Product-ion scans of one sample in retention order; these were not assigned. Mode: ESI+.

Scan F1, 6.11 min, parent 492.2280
105.0341	37
149.0607	60
184.0742	16
215.0236	13
285.0652	12
334.0981	100
335.1008	10
371.0813	12
389.0909	9
475.1055	22

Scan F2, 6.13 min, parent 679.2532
337.1056	52
338.1098	10
365.1374	100
366.1401	21
367.1467	2
677.4450	4

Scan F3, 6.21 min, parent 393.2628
95.0892	4
125.0965	5
149.0582	6
227.0605	5
337.2103	7
353.2044	6
355.2133	5
373.2257	14
391.2469	18
393.2629	100

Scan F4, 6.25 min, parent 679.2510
337.1055	50
338.1087	8
365.1372	100
365.2310	3
366.1403	21
367.1449	3
677.4439	3

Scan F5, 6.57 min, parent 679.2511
335.1909	4
337.1053	100
338.1086	19
339.1109	2
353.2003	4
365.1367	64
366.1403	14
367.1425	2
659.3253	3
677.3355	2

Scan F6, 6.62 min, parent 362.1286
91.0540	2
105.0338	90
106.0383	10
163.0767	100
164.0790	9
179.0058	3
197.0124	6
215.0233	13
233.0318	2

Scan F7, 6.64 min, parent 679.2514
337.1059	100
338.1090	21
339.1122	4
365.1374	100
366.1402	23
367.1419	3
676.4064	4
676.9035	3
677.4103	2

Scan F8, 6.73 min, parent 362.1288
95.0503	2
105.0337	100
106.0371	8
160.9914	2
163.0760	92
164.0797	11
179.0024	4
197.0131	9
215.0229	15

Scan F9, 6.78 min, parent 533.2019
105.0336	88
163.0759	100
215.0230	14
301.1109	37
362.1288	88
399.1123	55
400.1153	14
503.1385	86
504.1425	28
521.1490	33

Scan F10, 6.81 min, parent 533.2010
105.0336	78
163.0761	100
301.1103	35
319.0501	12
362.1285	83
399.1117	52
400.1161	12
503.1384	85
504.1411	28
521.1487	36

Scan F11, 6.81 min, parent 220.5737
77.0396	10
95.0495	16
105.0343	100
150.9840	23
160.9911	14
168.9942	10
179.0011	29
197.0132	68
198.0139	6
215.0238	64

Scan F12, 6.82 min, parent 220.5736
77.0399	16
95.0484	17
105.0334	100
150.9847	23
160.9905	20
168.9957	13
179.0019	36
197.0135	53
215.0228	73
216.0284	10

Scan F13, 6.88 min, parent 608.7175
89.0612	24
121.0667	18
133.0879	39
177.1155	21
247.2101	21
407.2098	15
451.2374	20
495.2645	15
605.4319	100
606.4344	57

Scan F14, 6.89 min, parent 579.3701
89.0617	63
121.0667	43
133.0879	100
144.0796	33
177.1155	54
247.2091	63
291.2357	28
407.2098	38
451.2384	38
495.2657	31

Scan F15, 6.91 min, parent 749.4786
89.0623	6
133.0900	14
144.0820	4
177.1177	8
247.2138	8
291.2411	7
746.4625	7
746.9686	6
747.4763	4
749.4713	100

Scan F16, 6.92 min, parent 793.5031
89.0627	5
133.0902	13
144.0817	5
177.1182	7
247.2133	8
291.2408	6
790.4885	6
791.0084	8
791.5087	5
793.4991	100

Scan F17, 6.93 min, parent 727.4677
89.0630	7
121.0689	4
133.0906	13
144.0826	4
177.1188	7
247.2142	7
291.2426	6
724.4517	6
724.9557	6
727.4611	100

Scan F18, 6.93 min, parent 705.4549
89.0629	7
121.0690	4
133.0909	13
177.1189	6
247.2146	8
291.2426	5
365.1488	16
702.4379	8
702.9437	5
705.4473	100

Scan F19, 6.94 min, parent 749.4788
89.0629	7
133.0910	13
144.0822	4
166.0967	4
177.1187	6
247.2144	7
291.2419	6
746.4645	7
746.9714	6
749.4750	100

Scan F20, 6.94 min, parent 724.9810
89.0628	60
121.0690	25
133.0906	100
144.0824	32
165.0965	19
166.0965	26
177.1183	51
247.2140	56
291.2424	54
451.2441	22

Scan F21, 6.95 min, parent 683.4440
89.0630	50
121.0687	30
133.0908	100
177.1186	47
247.2142	59
291.2415	36
365.1488	32
366.1517	33
680.4233	80
680.9280	51

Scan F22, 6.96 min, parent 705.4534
89.0633	5
133.0910	9
144.0826	3
177.1194	5
247.2145	5
291.2432	4
365.1494	14
702.4401	8
702.9427	6
705.4493	100

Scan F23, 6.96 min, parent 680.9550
89.0630	23
121.0692	15
133.0909	49
144.0829	15
177.1193	24
247.2150	30
291.2432	23
337.1177	38
365.1496	100
366.1529	21

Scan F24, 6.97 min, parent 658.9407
89.0632	59
121.0689	40
133.0912	100
144.0832	36
165.0973	27
177.1192	57
247.2154	87
291.2429	55
365.1499	29
451.2492	29

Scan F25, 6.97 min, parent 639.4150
89.0632	5
121.0693	3
133.0911	10
177.1189	4
247.2155	6
291.2418	3
636.3991	11
636.9000	7
637.4029	4
639.4075	100

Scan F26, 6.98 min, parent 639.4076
89.0632	5
121.0692	4
133.0906	9
177.1193	4
247.2142	5
291.2419	3
636.3958	10
636.8984	7
637.3969	3
639.4052	100

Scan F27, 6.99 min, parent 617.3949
89.0630	5
121.0694	4
133.0903	8
177.1185	4
247.2145	5
540.0223	6
614.3828	10
614.8854	6
615.3846	4
617.3914	100

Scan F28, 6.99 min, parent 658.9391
89.0629	56
121.0684	37
133.0909	100
144.0823	33
166.0967	29
177.1185	47
247.2145	55
291.2412	40
365.1483	73
451.2462	28

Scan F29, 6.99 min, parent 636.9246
89.0629	69
121.0688	37
133.0911	100
144.0823	39
177.1184	46
247.2141	67
291.2436	44
337.1169	67
338.1189	30
633.4385	59

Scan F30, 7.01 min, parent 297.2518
79.0576	10
81.0724	27
95.0885	35
107.0885	14
109.1041	20
127.1159	10
135.1210	16
155.1479	26
169.1276	100
170.1311	11

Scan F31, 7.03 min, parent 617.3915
133.0895	7
319.2346	53
320.2366	7
478.0040	7
540.0224	19
558.0338	7
614.3779	10
614.8823	6
615.3865	6
617.3888	100

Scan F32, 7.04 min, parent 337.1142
105.0357	4
106.0374	4
109.1024	6
169.1268	4
197.0217	4
215.0307	9
335.1932	7
337.1144	100

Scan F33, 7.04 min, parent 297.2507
81.0721	34
93.0730	15
95.0880	55
109.1046	33
135.1199	20
155.1471	27
169.1275	100
169.1639	38
183.1433	79
251.2442	18

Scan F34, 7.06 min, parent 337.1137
105.0373	10
169.1669	5
183.1402	6
207.0562	4
335.2021	12
337.1145	100

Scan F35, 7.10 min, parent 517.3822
85.1049	1
89.0617	2
133.0901	3
144.0795	1
177.1182	1
251.0885	1
275.1195	1
277.1045	1
515.3312	3
517.3845	100

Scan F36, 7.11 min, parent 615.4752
89.0619	3
133.0890	4
177.1160	2
319.2332	100
320.2367	21
321.2381	2

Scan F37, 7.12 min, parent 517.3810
71.0889	1
89.0616	4
133.0897	5
134.0942	1
166.0949	1
177.1179	2
275.1153	1
289.1693	1
515.3300	4
517.3839	100

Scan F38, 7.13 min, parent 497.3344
85.1032	3
89.0626	7
133.0897	9
177.1183	3
241.2211	5
242.2266	2
494.3263	16
494.8249	15
495.3267	9
497.3333	100

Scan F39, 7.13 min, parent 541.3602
89.0624	5
133.0897	7
177.1160	4
241.2244	7
325.1348	48
326.1378	6
538.3540	13
538.8531	9
539.3576	5
541.3610	100

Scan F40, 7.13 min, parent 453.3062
89.0628	13
133.0898	22
177.1180	8
241.2211	14
251.0852	5
428.2879	6
450.2962	41
450.7999	30
451.3076	13
453.3059	100

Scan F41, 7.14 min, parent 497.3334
71.0880	2
85.1040	2
89.0621	7
133.0886	9
177.1166	3
241.2225	6
494.3245	18
494.8260	14
495.3246	6
497.3322	100

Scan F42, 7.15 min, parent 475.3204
89.0622	4
133.0908	4
472.3099	18
472.8127	12
473.3568	100
475.3182	60

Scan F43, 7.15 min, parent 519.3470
89.0623	5
99.0459	2
133.0893	6
144.0824	2
177.1169	3
516.3399	14
516.8388	9
517.3837	64
519.3460	100

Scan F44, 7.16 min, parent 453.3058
89.0628	12
133.0893	13
177.1184	4
241.2246	7
251.0856	6
428.2822	5
450.2979	44
450.7964	34
451.3013	10
453.3052	100

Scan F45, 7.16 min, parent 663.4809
89.0626	1
133.0898	1
177.1154	1
319.2300	1
365.1460	11
366.1469	3
661.4666	11
661.9151	1
663.4814	100

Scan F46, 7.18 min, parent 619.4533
319.2324	9
320.2359	3
393.9804	2
455.9981	2
476.0033	2
478.0000	5
540.0190	13
558.0289	4
617.4384	10
619.4537	100

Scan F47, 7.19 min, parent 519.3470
89.0618	7
102.0706	2
133.0891	6
144.0800	2
177.1178	4
333.1944	2
516.3375	15
516.8398	10
517.3831	33
519.3463	100

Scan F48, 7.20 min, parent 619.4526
319.2318	7
393.9792	2
415.9810	2
455.9970	2
476.0045	2
478.0004	4
540.0168	10
558.0281	3
617.4374	8
619.4534	100

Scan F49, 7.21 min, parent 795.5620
133.0900	1
793.5469	1
795.5629	100

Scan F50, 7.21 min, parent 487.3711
89.0618	1
133.0896	1
485.3568	11
487.3725	100

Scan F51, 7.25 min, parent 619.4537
393.9793	1
455.9975	1
476.0045	1
477.9995	1
540.0173	4
558.0311	1
617.4377	1
619.4538	100

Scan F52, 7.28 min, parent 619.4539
476.0039	1
477.9998	1
540.0183	3
558.0291	1
617.4363	1
619.4541	100

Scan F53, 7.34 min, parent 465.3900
71.0884	11
85.1035	29
89.0620	94
133.0894	100
177.1173	32
195.1263	11
283.1823	14
289.1684	12
296.2020	9
333.1942	9

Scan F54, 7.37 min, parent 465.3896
71.0873	16
85.1035	36
89.0623	74
117.0953	9
133.0896	100
177.1171	42
195.1274	8
283.1824	20
289.1715	8
333.1964	17

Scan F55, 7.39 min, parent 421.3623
71.0879	17
85.1038	27
89.0619	100
97.1045	10
133.0885	57
134.0891	7
177.1164	18
195.1272	8
239.1534	15
252.1765	7

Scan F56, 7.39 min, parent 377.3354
69.0718	6
71.0874	23
85.1024	30
89.0619	100
105.0354	7
107.0723	9
133.0892	57
151.1002	13
177.1154	15
195.1281	19

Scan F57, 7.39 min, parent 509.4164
71.0882	15
85.1035	20
89.0620	87
133.0891	100
177.1165	37
221.1436	6
283.1829	7
327.2086	7
340.2267	8
475.2824	7

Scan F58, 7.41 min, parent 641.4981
85.1036	12
89.0618	69
113.1353	11
133.0894	100
177.1169	38
183.2155	12
221.1451	8
325.2071	60
326.2113	9
337.1133	41

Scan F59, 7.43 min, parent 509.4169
71.0875	12
85.1039	11
89.0621	71
133.0890	100
134.0917	8
177.1157	43
283.1824	8
296.1979	7
327.2086	10
333.1970	9

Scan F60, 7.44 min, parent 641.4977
71.0881	7
85.1033	16
89.0617	66
127.1504	8
133.0891	100
177.1164	38
183.2157	10
325.2065	52
326.2088	9
337.1128	31

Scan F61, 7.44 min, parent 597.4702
71.0874	8
85.1031	18
89.0624	65
117.0938	9
133.0891	100
177.1170	40
183.2146	12
221.1447	8
384.2545	10
415.2607	7

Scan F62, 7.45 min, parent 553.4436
71.0877	10
85.1035	14
89.0617	82
113.1351	6
133.0892	100
177.1166	44
183.2161	13
340.2270	28
340.7295	13
371.2365	6

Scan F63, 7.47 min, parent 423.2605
134.9876	10
152.9987	44
162.9833	34
180.9942	100
181.9975	4
199.0054	17
237.0582	4

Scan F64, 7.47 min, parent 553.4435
71.0879	8
85.1031	16
89.0621	79
99.1193	7
133.0892	100
177.1167	38
183.2155	11
340.2285	31
340.7301	8
371.2340	7

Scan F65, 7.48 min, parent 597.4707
85.1031	9
89.0618	64
113.1364	5
133.0894	100
134.0941	6
177.1163	40
183.2151	12
221.1458	7
384.2530	20
384.7590	7

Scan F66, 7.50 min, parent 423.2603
89.0620	3
133.0887	2
134.9874	10
152.9984	49
162.9831	34
180.9941	100
181.9971	4
199.0048	17
237.0572	5

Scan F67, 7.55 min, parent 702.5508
85.1031	11
89.0617	58
133.0887	100
177.1165	60
183.2144	21
221.1433	18
503.3161	10
685.5210	19
686.5245	11
702.5513	45

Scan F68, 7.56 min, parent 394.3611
85.1045	35
89.0620	100
107.0721	15
133.0889	77
134.0940	13
151.1000	41
159.1218	14
177.1151	33
195.1264	97
377.3287	13

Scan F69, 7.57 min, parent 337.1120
105.0350	9
183.0794	8
207.0630	14
215.0265	10
227.1061	6
233.0764	11
251.0842	15
277.1013	13
318.2141	7
337.1118	100

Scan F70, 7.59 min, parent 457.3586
189.1676	5
207.1784	9
229.1631	8
231.1779	2
233.1589	5
247.1745	3
399.3168	3
437.3500	4
455.3582	5
457.3578	100

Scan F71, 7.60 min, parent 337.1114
89.0621	4
149.0621	4
233.0714	6
251.0843	7
337.1132	100

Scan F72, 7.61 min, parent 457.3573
189.1668	2
207.1785	6
229.1624	5
233.1592	4
247.1746	2
399.3189	2
437.3506	3
438.3497	2
455.3577	5
457.3583	100

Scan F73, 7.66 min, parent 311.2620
77.0410	4
105.0354	55
149.0629	100
311.2625	38

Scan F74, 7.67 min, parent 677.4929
337.1121	30
338.1137	5
365.1433	57
366.1455	9
675.4667	2
677.4940	100

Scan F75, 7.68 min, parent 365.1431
89.0624	4
105.0376	7
243.1045	5
317.1829	11
318.1875	3
321.1756	3
335.1944	19
336.1978	5
337.2014	4
365.1421	100

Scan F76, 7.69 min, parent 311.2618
105.0350	45
149.0623	100
303.1888	4
311.2617	15

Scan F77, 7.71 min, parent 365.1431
105.0356	4
243.1056	4
317.1874	9
335.1946	14
365.1435	100

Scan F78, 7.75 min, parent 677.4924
337.1114	33
338.1136	6
365.1430	73
366.1453	12
677.4935	100

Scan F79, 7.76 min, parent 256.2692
74.0629	4
88.0779	12
102.0931	9
116.1076	3
130.1267	6
144.1379	4
256.2691	100

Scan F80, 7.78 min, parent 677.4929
337.1115	26
338.1140	5
365.1431	62
366.1454	11
675.4697	2
677.4928	100

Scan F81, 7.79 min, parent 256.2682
88.0775	5
102.0940	11
116.1099	4
256.2687	100

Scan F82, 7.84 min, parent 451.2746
133.0880	4
163.1148	5
205.1621	14
229.1625	8
233.1559	8
383.3387	7
395.2139	5
435.3341	10
449.3380	4
451.2745	100

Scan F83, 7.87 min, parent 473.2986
199.0970	1
331.2216	1
383.3325	1
384.3390	1
425.3472	2
435.3330	1
453.3434	5
454.3519	1
471.3713	14
473.2991	100

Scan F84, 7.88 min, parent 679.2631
337.1109	49
338.1144	8
365.1429	100
366.1457	23
367.1492	3
677.4911	45

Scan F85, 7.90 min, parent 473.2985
121.1048	1
199.0985	1
313.2796	1
331.2194	1
383.3381	1
425.3470	1
453.3458	3
471.3720	20
473.2998	100

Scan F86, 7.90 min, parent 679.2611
337.1104	46
338.1133	9
350.2646	5
353.2715	6
365.1430	100
366.1454	22
367.1481	3
677.4926	48

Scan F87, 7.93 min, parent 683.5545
231.1478	6
350.2649	34
350.7665	14
351.2675	4
353.2729	100
354.2762	22
355.2790	3
365.1432	3
366.1456	2
681.4641	3

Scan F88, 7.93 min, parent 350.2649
112.0304	18
131.0043	31
149.0149	43
167.0258	24
223.0524	30
231.1473	9
295.2016	10
313.2125	40
331.2234	100
332.2262	28

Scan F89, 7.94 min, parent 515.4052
112.0313	21
149.0149	16
223.0523	26
231.1488	51
313.2086	18
331.2220	50
350.2645	100
350.7677	50
387.2471	30
515.4004	62

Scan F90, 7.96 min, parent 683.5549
231.1482	7
338.1140	2
350.2650	37
350.7672	15
351.2667	4
353.2728	100
354.2758	19
365.1435	3
366.1464	5
681.4652	6

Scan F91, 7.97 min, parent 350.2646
112.0303	11
131.0033	19
149.0150	44
167.0262	21
223.0534	23
231.1498	12
313.2095	42
314.2139	10
331.2217	100
332.2231	14

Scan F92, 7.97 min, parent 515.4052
112.0300	31
149.0157	20
223.0533	37
231.1470	56
313.2084	15
331.2197	49
350.2653	100
350.7660	54
387.2484	36
405.2595	21

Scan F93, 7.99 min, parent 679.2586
337.1108	44
338.1144	8
350.2664	5
353.2717	4
365.1430	100
366.1461	22
367.1477	3
677.4913	90

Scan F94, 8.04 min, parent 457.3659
119.0878	3
133.1016	3
187.1500	4
203.1470	3
215.1456	4
421.3528	36
422.3587	9
437.3500	13
439.3647	11
455.3597	100

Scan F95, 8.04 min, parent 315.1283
105.0355	36
106.0386	4
149.0621	100
150.0671	10

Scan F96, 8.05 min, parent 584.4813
89.0616	81
133.0886	100
177.1149	52
178.1187	21
285.2836	18
337.1105	16
371.2385	19
558.0186	20
567.4529	26
581.4121	16

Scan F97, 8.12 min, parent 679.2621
337.1109	48
338.1153	11
365.1418	100
366.1453	20
367.1439	2
677.4894	3

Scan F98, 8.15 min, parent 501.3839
498.3684	2
499.3743	3
501.3835	100

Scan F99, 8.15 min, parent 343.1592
105.0350	100
106.0421	5
163.0783	95
164.0807	11
341.2716	6

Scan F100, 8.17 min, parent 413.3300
105.0384	2
149.0631	3
410.4810	14
411.4836	6
413.3310	100

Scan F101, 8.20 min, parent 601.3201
179.0716	10
259.0394	13
315.1021	34
316.1037	4
443.1899	4
471.1833	7
499.2506	10
527.2465	16
545.2576	15
601.3204	100

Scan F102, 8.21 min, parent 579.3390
180.9926	45
216.9933	9
219.0081	8
235.0051	38
237.0561	10
244.9892	21
262.9999	100
264.0032	12
319.0620	15
449.1972	9

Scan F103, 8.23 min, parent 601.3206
179.0718	10
259.0388	14
315.1019	35
471.1833	8
499.2502	8
527.2454	13
528.2490	4
545.2565	16
546.2589	4
601.3204	100

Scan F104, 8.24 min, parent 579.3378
180.9929	51
199.0022	10
216.9939	9
219.0080	8
235.0046	36
237.0565	9
244.9880	18
262.9997	100
264.0036	10
319.0618	14

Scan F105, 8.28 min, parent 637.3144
147.1196	7
337.0285	26
393.0919	37
394.0968	5
469.1250	6
525.1883	35
526.1890	10
581.2499	100
582.2534	33
637.3149	37

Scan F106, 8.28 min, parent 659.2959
337.1096	3
583.2608	2
639.3171	2
656.4479	2
657.4658	24
659.2966	100

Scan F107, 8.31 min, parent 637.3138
147.1188	7
337.0278	25
393.0912	39
394.0941	7
469.1245	6
525.1874	37
526.1896	10
581.2502	100
582.2542	33
637.3130	36

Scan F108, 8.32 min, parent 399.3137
107.0880	5
115.9633	7
149.0594	6
215.0242	8
311.2986	12
397.2916	8
399.3139	100

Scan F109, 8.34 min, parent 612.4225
117.0931	3
283.2730	5
609.3608	5
609.4135	4
609.4637	4
609.9170	4
610.3600	4
610.4030	3
612.4245	100

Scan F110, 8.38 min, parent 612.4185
269.1409	5
283.2689	5
317.1766	3
337.1101	4
563.3893	3
609.3499	9
609.4386	5
609.9192	3
610.3448	5
612.4225	100

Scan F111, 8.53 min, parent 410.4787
242.2845	4
257.0452	6
339.2238	10
410.4783	100

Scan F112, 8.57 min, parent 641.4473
305.1617	4
325.2059	6
337.1046	8
365.1368	3
447.2932	3
505.3342	2
638.4395	2
639.4567	2
641.4430	100

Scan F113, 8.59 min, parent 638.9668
303.1534	47
313.2055	36
325.2051	75
337.1067	100
447.3057	56
563.3848	28
621.4258	30
635.4063	29
637.4465	49

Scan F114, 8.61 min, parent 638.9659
117.0922	56
175.1383	50
325.2067	40
337.1089	100
389.2484	56
447.2937	34
505.3388	31
563.3799	28
635.4252	31
637.4270	44

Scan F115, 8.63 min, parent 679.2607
337.1090	48
338.1109	10
365.1408	100
366.1447	22
367.1452	4

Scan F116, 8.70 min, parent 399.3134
105.0338	6
109.1029	22
115.9654	7
116.9753	5
133.9745	8
149.0612	6
163.0806	6
399.3127	100

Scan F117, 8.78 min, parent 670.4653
175.1368	2
337.1086	4
389.2559	3
447.2923	2
505.3384	2
563.3831	3
667.5217	3
668.4292	2
668.4946	2
670.4653	100

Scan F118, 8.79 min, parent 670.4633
117.0929	4
157.1072	2
233.1779	2
337.1021	2
389.2577	4
447.2943	3
505.3462	2
563.3730	2
667.5225	3
670.4646	100

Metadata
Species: Homo sapiens
MS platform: maXis
Preparation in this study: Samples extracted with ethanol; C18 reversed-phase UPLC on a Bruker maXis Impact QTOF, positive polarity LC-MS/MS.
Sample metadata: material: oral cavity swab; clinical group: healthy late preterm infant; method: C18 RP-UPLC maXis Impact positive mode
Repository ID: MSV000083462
